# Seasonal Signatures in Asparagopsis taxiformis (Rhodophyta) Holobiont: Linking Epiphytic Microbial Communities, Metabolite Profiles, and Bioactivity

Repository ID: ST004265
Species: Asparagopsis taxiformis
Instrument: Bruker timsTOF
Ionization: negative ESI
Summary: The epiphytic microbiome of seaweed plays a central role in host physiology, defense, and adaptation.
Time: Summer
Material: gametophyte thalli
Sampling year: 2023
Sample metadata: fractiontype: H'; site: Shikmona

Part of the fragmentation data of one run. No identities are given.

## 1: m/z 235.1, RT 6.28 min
177.1 100
207.1 40
218.1 57
235.1 73

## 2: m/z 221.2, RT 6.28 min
221.2 100

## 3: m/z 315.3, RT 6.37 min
298.3 12
315.2 22
315.3 100

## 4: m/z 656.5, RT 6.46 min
126.9 100

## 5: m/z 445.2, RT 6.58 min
126.9 100

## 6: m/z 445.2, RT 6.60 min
297.2 100

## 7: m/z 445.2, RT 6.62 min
126.9 100

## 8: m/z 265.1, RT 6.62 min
265.1 100

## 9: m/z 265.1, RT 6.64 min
265.1 100

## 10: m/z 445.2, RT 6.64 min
121.0 62
126.9 100
255.1 76

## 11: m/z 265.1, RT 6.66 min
265.1 100

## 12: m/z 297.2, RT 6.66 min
183.0 31
297.2 100

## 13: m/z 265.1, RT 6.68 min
265.1 17
265.1 100

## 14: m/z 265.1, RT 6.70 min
265.1 100

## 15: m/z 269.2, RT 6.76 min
269.2 100

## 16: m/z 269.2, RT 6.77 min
269.2 100

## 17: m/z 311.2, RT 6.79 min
256.5 9
311.2 100

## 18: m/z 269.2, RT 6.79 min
269.2 100

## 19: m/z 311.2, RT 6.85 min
183.0 6
311.2 100
311.2 3
311.2 3

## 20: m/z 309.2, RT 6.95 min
123.0 5
309.2 100

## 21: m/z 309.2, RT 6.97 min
183.0 7
293.2 6
309.2 100

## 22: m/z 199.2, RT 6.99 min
164.8 75
199.2 100

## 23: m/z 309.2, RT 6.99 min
308.2 9
309.2 100

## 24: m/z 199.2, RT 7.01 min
199.2 100

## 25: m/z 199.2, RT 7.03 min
185.2 19
199.2 100

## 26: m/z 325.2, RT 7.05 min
325.2 100

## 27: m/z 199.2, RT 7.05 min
199.2 100

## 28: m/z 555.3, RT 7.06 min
126.9 20
555.3 100

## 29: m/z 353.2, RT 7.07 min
353.2 100

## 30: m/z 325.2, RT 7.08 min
325.2 100
